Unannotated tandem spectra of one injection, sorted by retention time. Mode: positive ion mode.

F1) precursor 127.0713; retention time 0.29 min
strong (>30%): 127.071
medium (5-30%): 84.957
weak (<5%): 81.032 85.052 86.066 86.957 86.990 102.968 105.016 107.978 109.023 109.038 110.043 113.015 122.040 124.017

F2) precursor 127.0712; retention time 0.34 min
strong (>30%): 127.070
medium (5-30%): 84.959 85.052 109.026
weak (<5%): 85.964 97.027 100.074 108.909

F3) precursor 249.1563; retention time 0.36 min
strong (>30%): 249.154
medium (5-30%): 111.113 129.052 162.974 176.016 208.968 209.163 230.855 232.992 247.311
weak (<5%): 210.996 215.104

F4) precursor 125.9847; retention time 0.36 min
strong (>30%): 84.959 108.041 109.029
medium (5-30%): 81.032 83.047 84.929 85.062 98.058 99.039 100.023 102.968 105.938

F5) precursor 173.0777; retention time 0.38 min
strong (>30%): 173.079
medium (5-30%): 88.970 95.049 105.934 126.970 126.985 128.949 132.003 132.114 146.963 149.947 149.964 150.010 153.017 156.076
weak (<5%): 109.095

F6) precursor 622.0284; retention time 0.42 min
strong (>30%): 622.029
medium (5-30%): 123.993 210.922 244.932 245.939 254.930 267.944 287.932 289.939 334.937 366.933 444.854 455.983 477.953 478.008 540.009
weak (<5%): 224.994 225.928 227.928 475.990 575.072 612.355

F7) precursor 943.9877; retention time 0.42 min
strong (>30%): 943.982
medium (5-30%): 132.986 138.060 314.857 319.926 440.942 445.033 454.165 511.993 524.830 528.684 532.949 542.786 675.764 706.721 724.711 758.902 769.987 812.585
weak (<5%): 437.964 700.887 758.792

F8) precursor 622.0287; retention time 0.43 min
strong (>30%): 622.029
medium (5-30%): 183.013 243.926 245.934 262.929 267.921 267.945 285.949 288.941 334.927 373.951 393.970 414.958 426.991 464.916 505.464 540.005 540.999
weak (<5%): 191.956 227.920 279.913 443.963

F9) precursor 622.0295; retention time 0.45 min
strong (>30%): 622.031
medium (5-30%): 228.904 245.930 249.903 269.933 289.946 290.932 303.921 317.065 329.959 331.950 332.937 352.937 395.968 415.931 431.997 432.971 436.987 458.809 464.967 477.976 516.344

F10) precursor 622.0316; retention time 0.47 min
strong (>30%): 622.026
medium (5-30%): 136.052 139.974 232.915 269.085 351.933 351.970 370.958 393.966 477.990 540.003
weak (<5%): 159.002 229.923 247.953 271.972 364.075 431.831 460.943 477.004 538.984 540.038 562.508

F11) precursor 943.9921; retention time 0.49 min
strong (>30%): 943.997
medium (5-30%): 223.143 232.892 285.863 420.914 453.963 464.931 496.119 621.991 634.505 695.850 732.693 735.345 743.216 744.950 768.897 771.856 802.389 806.256 940.975
weak (<5%): 342.999 585.974

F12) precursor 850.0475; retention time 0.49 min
strong (>30%): 808.005 809.008
medium (5-30%): 227.923 228.907 245.937 253.972 276.976 328.953 359.932 379.935 390.980 427.099 441.378 446.929 499.797 544.979 620.500 636.960 655.966 675.982 808.903 850.035

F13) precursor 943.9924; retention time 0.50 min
strong (>30%): 943.987
medium (5-30%): 144.056 173.078 307.835 353.816 353.964 356.859 449.958 531.408 623.906 665.179 672.850 674.328 698.430 711.748 739.846 790.990 825.944 837.860 840.972 844.511 905.528

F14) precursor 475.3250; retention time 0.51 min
strong (>30%): 249.155
medium (5-30%): 249.012 250.159 286.993 295.991
weak (<5%): 187.002 225.932 347.994 445.791 459.163 475.319

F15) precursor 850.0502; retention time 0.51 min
strong (>30%): 807.995
medium (5-30%): 149.948 210.921 247.923 248.919 256.967 391.923 460.984 479.924 543.954 563.972 580.792 594.646 675.958 676.019 695.983 731.917 778.071 808.954 809.005 842.859 850.043

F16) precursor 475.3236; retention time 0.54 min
strong (>30%): 249.158
medium (5-30%): 169.985 250.162 251.164 253.000 265.911 273.914 276.933 289.982 295.022 301.055 334.913 337.138 367.082 374.998 386.919 446.853 473.317

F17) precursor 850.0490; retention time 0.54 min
strong (>30%): 808.001
medium (5-30%): 149.019 189.065 227.923 230.933 302.922 319.914 319.944 331.879 337.856 355.955 416.940 454.975 523.950 543.956 580.871 635.967 654.280 695.991 807.943 808.999 850.056

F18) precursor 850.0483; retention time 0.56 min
strong (>30%): 807.996
medium (5-30%): 245.937 254.957 298.940 299.931 302.160 315.947 328.999 334.792 347.971 370.959 523.974 552.058 563.958 626.875 675.991 764.560 809.010 838.841 850.061
weak (<5%): 239.091 808.112

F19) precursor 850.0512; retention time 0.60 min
strong (>30%): 807.994 850.048
medium (5-30%): 245.944 246.922 249.901 266.909 292.971 347.060 348.966 354.785 357.955 454.940 507.810 523.957 676.000 676.036 692.880 714.882 717.002 764.397 807.792 809.003

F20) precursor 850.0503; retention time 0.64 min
strong (>30%): 808.002 850.042
medium (5-30%): 237.968 244.969 245.915 317.944 348.973 382.411 431.942 563.839 563.982 697.849 702.761 808.610 809.000 817.658
weak (<5%): 153.982 211.068 441.035 557.373 640.832 657.566

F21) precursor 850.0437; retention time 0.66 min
strong (>30%): 807.993
medium (5-30%): 213.972 224.963 266.967 379.011 432.945 451.950 484.088 574.723 669.900 675.980 691.824 804.082 805.941 807.920 808.942 809.006 809.937 850.049
weak (<5%): 230.832 488.804 710.037

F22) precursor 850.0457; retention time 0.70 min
strong (>30%): 807.999 809.005 850.042
medium (5-30%): 176.992 206.978 246.913 299.923 315.935 357.950 364.960 378.855 381.911 410.990 458.917 506.466 541.942 581.856 667.003 675.978 754.903 808.940 809.096

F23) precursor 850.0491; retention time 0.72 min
strong (>30%): 807.993 808.998 850.037
medium (5-30%): 118.969 143.066 143.997 162.965 229.960 232.924 248.919 392.030 441.996 448.884 514.998 561.961 563.910 597.885 675.984 723.915 738.971 790.970 808.955

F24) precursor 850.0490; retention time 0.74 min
strong (>30%): 808.003 850.038
medium (5-30%): 221.937 227.927 231.064 234.034 236.958 319.930 368.935 475.801 563.980 625.719 648.762 655.973 675.944 675.994 676.986 688.423 695.983 720.320 808.989 810.011

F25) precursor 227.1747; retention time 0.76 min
strong (>30%): 227.176
medium (5-30%): 100.110 101.115 207.971 209.159
weak (<5%): 101.013 128.949 132.964 155.000 161.970 163.962 173.013 181.084 194.122 199.182 204.958

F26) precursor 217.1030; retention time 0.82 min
strong (>30%): 217.105
medium (5-30%): 81.070 126.091 133.021 152.984 175.938 176.942 181.050 188.983 191.039 193.966

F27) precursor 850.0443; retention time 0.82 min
strong (>30%): 807.999
medium (5-30%): 133.980 137.965 183.961 229.993 243.941 253.962 296.021 466.917 489.391 512.921 514.864 543.974 557.336 564.977 580.941 594.896 635.957 694.036 722.046 845.976 850.053

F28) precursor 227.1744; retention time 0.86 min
strong (>30%): 100.111 227.175
medium (5-30%): 148.077 186.958 209.164
weak (<5%): 89.058 101.002 101.108 113.133 114.954 120.957 145.928 145.952 159.969 161.969 168.933 181.946 196.945 199.179 204.964 209.098 209.136

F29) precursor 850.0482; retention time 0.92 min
strong (>30%): 808.000 850.049
medium (5-30%): 195.930 227.928 299.934 319.007 323.966 337.935 339.946 340.927 367.087 389.085 431.941 472.900 523.948 676.018 693.790 693.977 709.771 733.858 758.888 788.290

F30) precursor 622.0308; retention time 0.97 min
strong (>30%): 622.022
medium (5-30%): 98.973 269.981 285.948 308.931 309.962 329.953 393.968 421.518 432.363 477.995 500.854 513.477 531.511 539.966 540.003 558.016 585.887
weak (<5%): 245.932 269.938 351.960 470.403

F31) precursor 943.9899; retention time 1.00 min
strong (>30%): 943.989
medium (5-30%): 220.971 340.940 379.816 562.911 695.301
weak (<5%): 184.069 326.927 373.990 439.456 443.483 516.907 554.594 649.778 680.804 700.651 764.832 766.825 768.400

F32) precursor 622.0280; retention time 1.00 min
strong (>30%): 622.029
medium (5-30%): 148.989 217.018 219.019 223.934 241.959 245.928 362.915 363.958 370.948 376.812 393.971 410.358 410.953 415.961 455.980 457.968 488.510 522.946 540.009 558.023 579.792

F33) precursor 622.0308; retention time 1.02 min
strong (>30%): 622.028
medium (5-30%): 247.977 349.967 402.946 411.967 415.861 438.817 509.033 556.522 561.513 591.940
weak (<5%): 147.954 183.966 289.946 311.942 329.997 331.948 339.949 400.981 476.972 553.796 576.972

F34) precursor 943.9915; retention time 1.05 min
strong (>30%): 943.981
medium (5-30%): 317.029 415.960 482.687 504.905 655.877 658.890 705.504 751.309 909.770 930.552
weak (<5%): 389.871 645.693 876.787

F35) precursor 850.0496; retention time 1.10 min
strong (>30%): 808.007 850.045
medium (5-30%): 155.972 232.925 299.959 317.929 369.898 369.937 422.032 455.040 474.938 482.861 488.837 511.405 563.988 574.804 583.949 660.846 777.463 809.032 818.499 827.344

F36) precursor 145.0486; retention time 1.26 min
strong (>30%): 145.050
medium (5-30%): 84.961 97.986 114.956 125.963 133.050 133.977

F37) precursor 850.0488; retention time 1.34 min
strong (>30%): 807.998
medium (5-30%): 167.937 233.978 296.976 317.935 369.977 453.949 461.182 500.507 523.937 543.965 635.977 655.969 660.824 667.012 675.987 676.972 721.364 803.259 809.012 809.709 850.041

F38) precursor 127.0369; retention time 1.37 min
strong (>30%): 109.028 127.037
medium (5-30%): 81.031 84.957
weak (<5%): 109.097 117.003

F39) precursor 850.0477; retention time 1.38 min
strong (>30%): 807.997
medium (5-30%): 267.000 320.930 325.006 360.925 389.932 419.952 431.948 451.927 452.013 471.966 479.974 486.751 543.964 563.963 662.720 675.988 690.882 711.888 808.081 808.971 850.042

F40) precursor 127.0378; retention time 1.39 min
strong (>30%): 84.958 109.027 127.038
medium (5-30%): 110.032
weak (<5%): 109.061

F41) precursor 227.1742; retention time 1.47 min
strong (>30%): 100.109 227.176
medium (5-30%): 209.164
weak (<5%): 113.132 117.934 160.988 161.941 163.938 186.954 191.170 198.956

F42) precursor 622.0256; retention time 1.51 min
strong (>30%): 622.029
medium (5-30%): 168.937 227.926 229.923 244.925 248.913 287.952 289.937 292.926 303.920 329.982 332.928 351.979 393.968 400.844 533.990 539.998 558.225
weak (<5%): 186.955 443.909 456.985 558.057

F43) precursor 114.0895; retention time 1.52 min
strong (>30%): 114.090
medium (5-30%): 79.054
weak (<5%): 90.947 100.937 108.954

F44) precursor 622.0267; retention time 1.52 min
strong (>30%): 622.030
medium (5-30%): 184.963 248.910 270.864 274.933 286.942 287.703 291.947 314.946 344.815 394.071 475.997 487.990 540.028 561.506 619.139
weak (<5%): 268.983 289.939 296.856 329.957 459.929 491.020

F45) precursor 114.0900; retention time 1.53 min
strong (>30%): 114.090
medium (5-30%): 113.086 113.961
weak (<5%): 113.023 113.070

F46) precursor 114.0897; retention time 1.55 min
strong (>30%): 114.089
medium (5-30%): 90.947 97.083 108.958 112.024

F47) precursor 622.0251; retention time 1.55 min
strong (>30%): 622.033
medium (5-30%): 169.951 248.905 249.163 253.920 269.934 275.946 290.927 391.969 412.992 477.918 510.402 517.425 519.142 539.992 540.022 587.358
weak (<5%): 247.934 353.007 393.970 477.992 517.774

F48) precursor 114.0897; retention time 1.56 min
strong (>30%): 114.091
medium (5-30%): 90.947

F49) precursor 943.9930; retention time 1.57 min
strong (>30%): 943.995
medium (5-30%): 204.980 274.111 376.012 419.970 628.810 689.368 816.387 921.997
weak (<5%): 415.909 416.702 556.975 578.712 663.912 690.316 700.280 921.944

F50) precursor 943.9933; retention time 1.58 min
strong (>30%): 943.987
medium (5-30%): 111.005 456.730 459.221 538.746 551.768 620.755 718.243 748.970 806.275
weak (<5%): 464.838 676.763

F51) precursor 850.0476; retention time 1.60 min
strong (>30%): 808.000
medium (5-30%): 167.934 173.988 175.988 200.034 216.950 233.815 233.981 245.934 247.924 268.917 306.004 316.898 359.946 388.044 543.956 563.959 623.599 675.988 809.012 813.287 850.042

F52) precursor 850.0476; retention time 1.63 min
strong (>30%): 808.004
medium (5-30%): 171.065 225.927 250.890 268.011 397.959 408.297 431.926 440.748 464.022 534.968 574.781 583.771 640.970 643.891 675.981 676.980 693.993 731.900 757.847 809.003 850.046

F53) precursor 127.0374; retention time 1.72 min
strong (>30%): 109.027 127.036
medium (5-30%): 81.068 84.958 108.042 115.949
weak (<5%): 110.038 120.979

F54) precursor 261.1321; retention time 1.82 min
strong (>30%): 261.132
medium (5-30%): 83.020 86.106 147.966 155.967 189.007 192.914 203.953 208.926 219.072 219.142 223.063 233.023 243.891

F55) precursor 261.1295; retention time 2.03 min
strong (>30%): 109.028 149.055 167.026 185.935 222.026 222.082 237.083 245.188 254.889

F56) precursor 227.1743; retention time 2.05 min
strong (>30%): 100.110 227.176
medium (5-30%): 209.162 210.166
weak (<5%): 98.985 99.893 101.113 102.963 107.085 119.974 141.954 145.102 161.970 163.944 186.953 203.934 205.009 205.967 211.147 211.164 217.001 219.015

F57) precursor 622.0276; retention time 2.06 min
strong (>30%): 622.028
medium (5-30%): 237.014 268.925 270.001 350.945 355.793 360.018 373.972 393.962 464.941 477.994 480.922 509.879 538.645 540.010
weak (<5%): 144.008 167.937 249.151 336.891 431.864 485.926 560.869

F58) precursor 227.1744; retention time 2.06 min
strong (>30%): 100.110 227.177
medium (5-30%): 178.097 209.162
weak (<5%): 83.086 99.861 101.114 101.924 109.020 128.984 129.098 130.996 132.959 134.943 146.963 159.001 177.008 184.966 199.046 201.007 210.172 220.971

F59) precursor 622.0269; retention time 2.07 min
strong (>30%): 622.028
medium (5-30%): 227.928 252.929 289.946 411.257 446.523 455.992 539.997 559.505
weak (<5%): 212.917 245.938 263.946 268.928 349.961 354.899 373.981 394.980 468.863 475.968 517.676 540.515 560.047

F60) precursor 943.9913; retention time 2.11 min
strong (>30%): 943.994
medium (5-30%): 83.030 227.066 358.956 436.959 436.980 653.625 693.745 743.865 823.663 833.673
weak (<5%): 411.927 602.708 662.944 666.411 760.651 801.858 886.967 907.752 922.007 939.779

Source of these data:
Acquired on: maXis
This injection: method: maXis; run type: blank
Study: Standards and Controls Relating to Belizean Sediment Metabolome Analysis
